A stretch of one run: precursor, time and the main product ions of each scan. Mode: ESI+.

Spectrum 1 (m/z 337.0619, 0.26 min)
103.986  6
132.003  66
134.019  8
138.053  13
146.019  54
160.035  8
164.029  6
175.045  19
178.010  26
182.041  6
203.076  41
204.024  93
217.056  11
221.051  13
221.086  6
233.051  17
235.067  10
247.064  11
261.046  20
279.056  75
280.062  10
337.061  100

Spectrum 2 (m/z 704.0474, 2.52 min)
430.928  5
602.018  7
644.009  100
645.019  21

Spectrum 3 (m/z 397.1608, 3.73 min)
361.180  6
397.159  100

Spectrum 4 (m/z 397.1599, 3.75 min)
361.182  6
397.161  100

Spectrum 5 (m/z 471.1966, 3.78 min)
353.094  1
361.192  1
435.218  7
436.227  2
471.197  100

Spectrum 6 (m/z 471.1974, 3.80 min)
374.823  2
435.221  12
436.212  3
471.196  100

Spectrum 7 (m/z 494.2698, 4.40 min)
491.162  10
492.297  6
494.271  100

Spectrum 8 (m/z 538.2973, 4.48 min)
135.082  7
209.118  11
538.296  100

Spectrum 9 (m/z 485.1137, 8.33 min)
197.077  6
263.046  27
319.110  65
375.171  100
376.178  6
431.237  16
485.111  78

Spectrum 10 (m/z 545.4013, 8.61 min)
80.947  5
226.949  6
545.403  100

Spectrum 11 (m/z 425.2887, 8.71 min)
237.110  5
425.287  100

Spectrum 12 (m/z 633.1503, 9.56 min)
73.049  2
80.950  2
181.087  2
227.043  2
242.849  2
301.059  2
355.070  4
356.072  3
357.069  8
358.067  2
371.109  2
373.098  2
633.150  100

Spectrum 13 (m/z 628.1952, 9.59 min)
73.047  10
149.046  10
223.064  69
225.045  17
226.045  10
266.997  9
281.053  21
285.010  19
286.007  21
299.062  41
300.060  11
301.057  11
341.022  14
355.070  100
356.073  42
357.066  17
358.071  9
359.031  17
361.029  9
371.104  20
372.102  10
429.092  12

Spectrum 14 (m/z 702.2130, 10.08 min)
223.064  37
225.043  22
227.045  9
266.998  9
281.053  14
282.050  6
285.011  17
297.078  8
299.061  44
300.068  7
341.016  15
355.071  100
356.069  47
357.069  27
359.030  33
360.030  14
371.102  33
372.098  10
429.089  22
430.085  9
431.091  10
445.119  14

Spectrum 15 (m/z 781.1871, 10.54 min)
223.062  4
224.065  2
225.058  2
281.051  2
284.819  4
299.058  3
301.060  5
355.069  5
356.068  5
357.080  3
358.070  2
359.034  2
360.040  2
362.023  2
371.101  3
372.104  4
373.099  2
430.085  2
431.092  2
447.117  2
779.547  3
781.185  100

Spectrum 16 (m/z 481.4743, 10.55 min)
80.951  5
193.084  6
198.185  11
199.183  5
209.079  4
225.232  23
226.218  100
227.218  23
243.243  15
254.251  6
281.295  14
282.248  5
282.279  89
283.280  13
299.303  12
479.236  8

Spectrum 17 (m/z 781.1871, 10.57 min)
223.063  3
225.043  1
281.050  2
284.817  2
287.011  2
297.082  2
299.062  5
300.060  2
301.055  2
342.777  2
355.069  8
356.072  5
357.071  6
359.026  2
360.030  3
361.021  2
362.032  2
371.103  2
372.103  2
429.085  2
430.091  2
781.186  100

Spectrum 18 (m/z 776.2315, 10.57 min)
73.048  10
149.046  10
223.061  47
225.045  20
267.000  15
281.051  23
285.008  17
299.064  53
300.060  17
341.017  17
342.015  10
355.069  100
356.071  38
357.071  23
358.069  9
359.030  41
361.023  14
371.103  28
372.102  18
429.093  19
430.089  19
445.125  10

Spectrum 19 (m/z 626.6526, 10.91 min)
163.073  5
190.904  7
193.082  5
223.058  6
267.121  7
331.953  5
355.072  8
416.978  5
477.999  6
478.994  8
541.008  16
542.007  13
559.021  7
623.032  100
624.030  46
625.037  5

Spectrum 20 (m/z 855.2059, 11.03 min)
223.063  11
224.065  4
281.049  5
285.010  11
286.010  6
299.065  8
300.065  7
301.056  8
341.017  7
355.072  27
356.071  28
357.068  18
358.067  7
359.027  8
371.100  10
372.102  5
373.101  7
429.088  5
430.084  7
431.086  5
447.114  5
855.206  100

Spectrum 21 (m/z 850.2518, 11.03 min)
167.053  9
190.900  12
221.084  6
223.066  24
281.053  12
285.008  17
297.083  8
299.063  23
300.063  12
341.017  18
342.019  8
355.070  100
356.071  47
357.070  25
359.032  38
360.029  11
371.103  42
372.097  12
429.087  41
430.089  14
431.086  8
445.122  7

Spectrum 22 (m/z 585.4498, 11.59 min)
80.948  5
123.040  5
196.865  5
216.921  5
223.092  8
225.074  5
249.106  4
256.820  5
293.137  4
309.133  6
311.145  6
519.258  5
529.380  7
582.365  6
583.295  5
585.448  100

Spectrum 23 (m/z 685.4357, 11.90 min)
685.436  100

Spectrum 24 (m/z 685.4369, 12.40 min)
107.966  4
123.042  7
132.986  7
158.965  7
175.035  6
181.085  6
195.098  5
197.078  5
211.093  4
216.921  8
226.952  5
231.060  4
233.116  4
251.088  4
251.125  4
293.174  4
365.190  4
385.183  4
683.431  7
685.434  100

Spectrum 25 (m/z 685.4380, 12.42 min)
80.949  6
90.978  6
107.968  6
123.042  8
147.001  5
158.965  6
175.036  6
209.076  4
211.093  5
216.923  5
226.952  12
295.146  5
311.138  5
343.216  6
367.186  4
381.185  4
683.363  4
683.434  7
683.639  4
685.437  100

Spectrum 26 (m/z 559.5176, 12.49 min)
90.974  9
123.041  6
132.985  3
158.964  19
197.079  6
216.922  4
223.095  4
231.055  3
235.132  4
277.176  4
311.149  5
557.399  3
557.436  7
559.517  100

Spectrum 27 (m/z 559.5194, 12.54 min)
90.974  6
123.043  12
129.986  5
158.964  16
162.999  4
181.084  5
209.078  4
211.092  5
216.922  7
223.097  4
226.950  12
237.109  4
253.104  4
253.144  4
255.128  4
291.157  6
351.187  5
557.431  6
557.488  5
559.516  100

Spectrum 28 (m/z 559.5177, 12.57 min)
90.976  4
158.963  7
165.052  4
181.085  6
193.087  4
205.045  5
209.077  7
216.924  4
217.104  4
237.110  3
295.155  5
309.292  3
557.288  4
557.370  3
557.442  6
557.495  4
559.518  100

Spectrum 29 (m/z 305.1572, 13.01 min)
80.948  7
91.060  5
212.239  5
303.145  8
305.157  100

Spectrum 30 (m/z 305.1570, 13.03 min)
80.948  4
91.055  6
167.990  4
303.141  12
305.159  100

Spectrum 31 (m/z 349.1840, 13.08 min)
80.948  8
90.978  6
132.986  5
184.889  8
347.170  22
349.185  100

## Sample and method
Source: Homo sapiens
Acquired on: maXis
Preparation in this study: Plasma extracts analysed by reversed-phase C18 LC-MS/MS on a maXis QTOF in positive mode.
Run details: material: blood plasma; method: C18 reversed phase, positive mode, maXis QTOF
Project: ONR - Human-Plasma - QTOF
MassIVE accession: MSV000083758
